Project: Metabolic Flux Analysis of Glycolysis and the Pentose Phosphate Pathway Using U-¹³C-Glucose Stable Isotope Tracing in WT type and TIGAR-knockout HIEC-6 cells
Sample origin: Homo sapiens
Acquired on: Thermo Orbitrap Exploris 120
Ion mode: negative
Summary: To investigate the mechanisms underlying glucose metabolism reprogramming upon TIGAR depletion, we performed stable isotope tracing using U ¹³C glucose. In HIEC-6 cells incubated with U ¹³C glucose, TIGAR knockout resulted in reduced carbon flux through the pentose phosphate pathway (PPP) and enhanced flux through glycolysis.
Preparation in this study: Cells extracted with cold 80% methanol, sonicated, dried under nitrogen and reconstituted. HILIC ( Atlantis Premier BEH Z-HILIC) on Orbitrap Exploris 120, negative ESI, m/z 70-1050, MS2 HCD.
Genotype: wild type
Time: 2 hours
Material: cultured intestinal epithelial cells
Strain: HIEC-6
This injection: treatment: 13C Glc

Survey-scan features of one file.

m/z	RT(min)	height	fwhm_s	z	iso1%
119.947	1.97	2.0e5	3	-	-
141.017	1.98	1.9e6	4	-	-
168.836	2.00	3.0e5	1	-	-
143.991	2.00	2.8e5	2	-	-
141.017	2.02	1.9e6	2	-	-
143.991	2.02	2.8e5	2	-	-
119.947	2.03	1.9e5	2	-	-
146.966	2.04	3.8e5	4	-	-
168.836	2.05	3.3e5	3	-	-
255.098	2.05	2.1e5	4	1	10
217.003	2.06	9.4e5	22	-	-
182.013	2.06	3.7e5	3	-	-
317.977	2.06	1.9e5	24	-	-
141.017	2.07	1.9e6	3	-	-
117.929	2.07	4.6e5	3	-	-
191.984	2.07	3.8e5	9	-	-
143.991	2.07	2.5e5	2	-	-
165.837	2.07	2.1e5	14	-	-
168.836	2.09	3.6e5	5	-	-
114.949	2.10	2.6e5	4	-	-
163.840	2.10	2.1e5	12	-	-
194.906	2.10	1.3e6	5	-	-
238.913	2.11	6.8e5	20	-	-
168.989	2.11	4.8e5	3	-	-
147.045	2.12	1.8e6	1	-	-
117.929	2.12	5.5e5	3	-	-
142.925	2.12	9.9e5	8	-	-
144.067	2.12	2.8e5	3	1	12
99.926	2.12	2.1e5	53	-	-
168.989	2.13	5.1e5	7	-	-
158.046	2.13	3.3e5	8	1	10
204.942	2.13	2.3e5	18	-	-
221.113	2.13	1.4e6	3	1	5
115.921	2.13	3.7e5	2	-	-
130.051	2.13	3.3e5	3	-	-
84.045	2.13	3.1e5	4	-	-
159.939	2.14	1.2e6	19	-	-
528.092	2.14	3.0e5	4	-	-
194.906	2.14	1.3e6	4	-	-
280.013	2.14	7.5e5	5	1	13
551.147	2.14	6.0e5	3	1	26
340.034	2.14	6.0e5	5	-	-
445.092	2.14	5.7e5	4	-	-
433.136	2.14	4.1e5	3	1	22
550.149	2.14	3.2e5	3	-	-
322.061	2.14	2.7e5	6	-	-
367.106	2.14	2.6e5	3	1	23
385.070	2.14	2.6e5	3	1	17
715.154	2.14	2.0e5	3	1	48
281.010	2.14	1.9e5	5	-	-
422.045	2.15	1.2e6	3	1	19
249.049	2.15	1.0e6	4	1	14
222.030	2.15	5.9e5	5	-	-
100.934	2.15	5.2e5	4	-	-
72.009	2.15	5.2e5	3	-	-
633.150	2.15	3.2e5	3	1	31
299.936	2.15	2.8e5	4	1	10
632.152	2.15	2.5e5	3	-	-
297.939	2.15	2.5e5	4	-	-
515.139	2.15	2.4e5	4	-	-
446.089	2.15	1.3e6	4	1	14
292.943	2.15	1.3e6	5	-	-
294.940	2.15	8.4e5	5	1	10
136.892	2.15	4.9e5	4	-	-
319.962	2.15	3.6e5	5	1	13
114.934	2.15	2.7e5	9	-	-
527.095	2.15	2.2e5	5	-	-
237.916	2.15	2.0e5	17	-	-
135.895	2.15	1.9e5	6	-	-
341.031	2.15	1.1e6	6	1	16
117.929	2.15	5.7e5	3	-	-
161.936	2.15	4.9e5	17	-	-
299.021	2.15	2.9e5	5	1	20
115.040	2.16	9.1e5	3	1	6
103.040	2.16	4.2e5	4	-	-
114.949	2.16	3.5e5	3	-	-
316.987	2.16	2.5e5	6	-	-
342.029	2.16	2.3e5	6	-	-
141.929	2.17	2.5e5	14	-	-
71.050	2.17	2.4e5	3	-	-
348.986	2.17	2.1e5	6	-	-
117.929	2.18	5.2e5	1	-	-
117.929	2.19	4.9e5	1	-	-
170.833	2.20	6.1e5	19	-	-
304.979	2.20	3.4e5	10	-	-
146.966	2.20	4.3e5	4	-	-
168.836	2.20	4.0e5	2	-	-
172.830	2.20	3.3e5	5	1	10
141.017	2.22	1.7e6	5	-	-
147.045	2.22	7.7e5	4	-	-
142.925	2.22	6.1e5	1	-	-
114.949	2.22	3.0e5	2	-	-
317.148	2.24	5.8e5	4	1	17
85.004	2.24	3.9e5	45	-	-
160.007	2.24	2.1e5	5	-	-
120.032	2.24	1.9e5	24	-	-
412.105	2.24	2.8e5	4	1	16
100.934	2.25	4.0e5	2	-	-
364.282	2.25	2.2e5	2	1	19
70.030	2.25	2.8e5	5	-	-
